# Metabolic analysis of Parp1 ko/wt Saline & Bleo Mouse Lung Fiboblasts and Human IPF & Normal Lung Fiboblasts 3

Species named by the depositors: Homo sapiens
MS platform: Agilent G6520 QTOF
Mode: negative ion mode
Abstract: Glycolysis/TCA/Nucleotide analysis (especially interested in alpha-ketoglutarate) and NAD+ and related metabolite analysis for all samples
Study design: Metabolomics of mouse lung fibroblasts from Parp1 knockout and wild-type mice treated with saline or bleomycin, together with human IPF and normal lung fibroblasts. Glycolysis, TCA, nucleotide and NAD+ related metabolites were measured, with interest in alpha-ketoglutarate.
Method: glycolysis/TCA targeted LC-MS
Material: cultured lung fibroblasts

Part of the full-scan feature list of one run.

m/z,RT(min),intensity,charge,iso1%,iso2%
199.169,32.88,7.7e2,-,-,-
1062.016,32.89,1.2e3,-,-,-
999.023,32.91,6.5e2,-,-,-
183.006,32.93,6.6e2,-,-,-
709.938,32.94,5.9e2,-,-,-
262.060,32.94,5.8e2,-,-,-
242.178,32.94,5.6e2,-,-,-
232.924,32.96,1.3e3,-,-,-
116.928,32.96,8.2e2,-,-,-
693.975,32.96,7.8e2,-,-,-
293.177,32.99,7.2e2,-,-,-
250.041,32.99,6.3e2,-,-,-
248.040,33.01,1.3e3,-,-,-
347.010,33.03,7.7e2,-,-,-
593.979,33.03,6.3e2,-,-,-
174.988,33.03,5.8e2,-,-,-
142.018,33.03,5.6e2,-,-,-
177.039,33.04,8.2e2,-,-,-
325.013,33.04,6.8e2,-,-,-
960.983,33.04,6.1e2,-,-,-
999.026,33.04,5.8e2,-,-,-
1005.008,33.04,5.6e2,-,-,-
608.102,33.06,6.7e2,-,-,-
417.071,33.13,9.7e2,-,-,-
271.084,33.13,7.6e2,-,-,-
724.481,33.13,5.8e2,-,-,-
235.180,33.14,1.1e3,-,-,-
121.031,33.14,9.7e2,-,-,-
330.918,33.14,8.0e2,-,-,-
725.502,33.18,5.8e2,-,-,-
173.958,33.19,7.0e2,-,-,-
152.933,33.19,6.5e2,-,-,-
345.088,33.21,6.9e2,-,-,-
724.487,33.23,6.8e2,-,-,-
151.051,33.24,1.0e3,-,-,-
347.012,33.24,7.0e2,-,-,-
593.974,33.24,6.0e2,-,-,-
242.179,33.24,5.7e2,-,-,-
250.041,33.26,6.6e2,-,-,-
269.247,33.28,7.0e2,-,-,-
305.017,33.29,9.7e2,-,-,-
271.154,33.29,6.5e2,-,-,-
325.018,33.29,6.1e2,-,-,-
994.034,33.29,5.9e2,-,-,-
1007.999,33.31,1.0e3,-,-,-
305.022,33.31,6.8e2,-,-,-
177.038,33.31,6.6e2,-,-,-
225.077,33.33,5.8e2,-,-,-
305.247,33.34,7.7e2,-,-,-
340.991,33.34,6.6e2,-,-,-
303.232,33.34,6.1e2,-,-,-
449.096,33.34,5.8e2,-,-,-
121.033,33.36,1.0e3,-,-,-
312.907,33.36,7.9e2,-,-,-
286.909,33.36,7.7e2,-,-,-
187.096,33.36,6.7e2,-,-,-
208.071,33.38,1.5e3,-,-,-
177.041,33.39,6.4e2,-,-,-
299.003,33.41,8.4e2,-,-,-
223.022,33.41,7.6e2,-,-,-
757.975,33.41,6.1e2,-,-,-
286.911,33.42,9.4e2,-,-,-
269.244,33.44,7.8e2,-,-,-
173.956,33.46,6.0e2,-,-,-
311.168,33.47,1.2e3,-,-,-
151.054,33.47,5.9e2,-,-,-
232.923,33.49,1.2e3,-,-,-
423.094,33.49,6.6e2,-,-,-
197.806,33.49,6.3e2,-,-,-
262.062,33.51,7.0e2,-,-,-
345.089,33.52,7.6e2,-,-,-
725.512,33.52,5.7e2,-,-,-
171.101,33.54,9.5e2,-,-,-
209.933,33.54,6.6e2,-,-,-
281.247,33.56,1.5e3,-,-,-
1010.017,33.56,5.9e2,-,-,-
248.042,33.57,1.6e3,-,-,-
305.017,33.59,8.4e2,-,-,-
121.033,33.61,1.1e3,-,-,-
325.013,33.61,1.0e3,-,-,-
250.038,33.61,6.4e2,-,-,-
341.000,33.61,5.9e2,-,-,-
211.062,33.62,6.3e2,-,-,-
271.156,33.62,6.0e2,-,-,-
299.003,33.64,8.3e2,-,-,-
330.921,33.64,7.1e2,-,-,-
982.304,33.64,6.3e2,-,-,-
435.083,33.67,1.1e3,-,-,-
999.013,33.67,7.6e2,-,-,-
174.988,33.69,1.2e3,-,-,-
339.024,33.69,6.8e2,-,-,-
177.041,33.71,7.2e2,-,-,-
968.997,33.72,8.0e2,-,-,-
271.080,33.72,7.4e2,-,-,-
173.955,33.72,5.8e2,-,-,-
725.516,33.72,5.7e2,-,-,-
1008.001,33.74,1.1e3,-,-,-
347.009,33.74,8.3e2,-,-,-
709.945,33.74,7.0e2,-,-,-
882.020,33.74,6.8e2,-,-,-
989.012,33.74,6.3e2,-,-,-
209.068,33.76,7.6e2,-,-,-
152.934,33.76,5.9e2,-,-,-
960.983,33.79,5.9e2,-,-,-
150.933,33.81,8.9e2,-,-,-
113.019,33.81,7.1e2,-,-,-
423.089,33.81,6.0e2,-,-,-
199.168,33.82,8.0e2,-,-,-
449.095,33.82,6.0e2,-,-,-
177.036,33.84,6.8e2,-,-,-
279.233,33.86,6.1e2,-,-,-
299.003,33.87,9.2e2,-,-,-
269.245,33.91,7.9e2,-,-,-
177.040,33.91,7.6e2,-,-,-
339.030,33.92,6.8e2,-,-,-
250.038,33.92,6.3e2,-,-,-
113.023,33.92,5.6e2,-,-,-
994.035,33.92,5.6e2,-,-,-
311.165,33.94,1.1e3,-,-,-
796.022,33.94,8.5e2,-,-,-
325.016,33.94,7.7e2,-,-,-
195.030,33.94,6.3e2,-,-,-
150.934,33.96,7.0e2,-,-,-
608.102,33.96,5.9e2,-,-,-
357.931,33.97,7.9e2,-,-,-
223.021,33.97,7.7e2,-,-,-
1006.975,33.97,7.7e2,-,-,-
298.999,33.97,7.1e2,-,-,-
197.806,33.97,5.9e2,-,-,-
232.925,33.99,1.1e3,-,-,-
286.910,33.99,7.9e2,-,-,-
311.168,34.02,1.1e3,-,-,-
305.020,34.02,9.7e2,-,-,-
183.005,34.02,9.2e2,-,-,-
935.961,34.02,9.0e2,-,-,-
269.250,34.02,6.9e2,-,-,-
138.018,34.02,6.5e2,-,-,-
387.016,34.02,5.7e2,-,-,-
985.008,34.02,5.6e2,-,-,-
757.979,34.04,6.1e2,-,-,-
715.974,34.05,1.2e3,-,-,-
151.053,34.05,7.3e2,-,-,-
976.004,34.05,5.7e2,-,-,-
181.001,34.05,5.7e2,-,-,-
152.934,34.09,8.3e2,-,-,-
299.003,34.09,7.0e2,-,-,-
357.928,34.10,6.9e2,-,-,-
262.059,34.12,6.4e2,-,-,-
253.219,34.14,7.3e2,-,-,-
195.027,34.17,6.6e2,-,-,-
423.090,34.17,6.6e2,-,-,-
339.033,34.19,6.1e2,-,-,-
305.016,34.20,7.1e2,-,-,-
1007.994,34.24,1.0e3,-,-,-
286.912,34.24,7.7e2,-,-,-
143.106,34.25,1.6e3,-,-,-
417.072,34.25,8.2e2,-,-,-
171.101,34.27,7.7e2,-,-,-
150.932,34.27,6.1e2,-,-,-
271.155,34.27,5.7e2,-,-,-
325.014,34.30,8.9e2,-,-,-
234.006,34.30,5.8e2,-,-,-
423.095,34.30,5.7e2,-,-,-
208.068,34.32,1.2e3,-,-,-
274.049,34.34,1.2e3,-,-,-
136.934,34.34,8.0e2,-,-,-
316.063,34.37,7.0e2,-,-,-
357.926,34.39,7.8e2,-,-,-
984.995,34.39,7.6e2,-,-,-
269.243,34.39,6.6e2,-,-,-
481.961,34.39,6.5e2,-,-,-
994.033,34.39,6.1e2,-,-,-
232.923,34.40,1.4e3,-,-,-
177.041,34.42,7.5e2,-,-,-
152.933,34.45,6.8e2,-,-,-
173.957,34.47,7.2e2,-,-,-
130.087,34.47,7.0e2,-,-,-
208.070,34.49,1.5e3,-,-,-
325.017,34.49,6.9e2,-,-,-
211.061,34.49,5.7e2,-,-,-
449.095,34.50,5.7e2,-,-,-
345.085,34.52,8.3e2,-,-,-
150.935,34.52,7.3e2,-,-,-
262.062,34.52,6.9e2,-,-,-
994.026,34.52,6.4e2,-,-,-
274.054,34.55,1.1e3,-,-,-
312.908,34.55,8.8e2,-,-,-
211.065,34.55,7.6e2,-,-,-
249.974,34.55,6.5e2,-,-,-
279.233,34.55,6.0e2,-,-,-
316.058,34.55,5.7e2,-,-,-
253.215,34.57,1.2e3,-,-,-
262.059,34.57,9.9e2,-,-,-
225.079,34.57,8.9e2,-,-,-
828.991,34.57,8.7e2,-,-,-
603.961,34.57,8.2e2,-,-,-
150.931,34.57,7.9e2,-,-,-
387.015,34.57,7.9e2,-,-,-
183.004,34.57,7.4e2,-,-,-
840.010,34.57,7.2e2,-,-,-
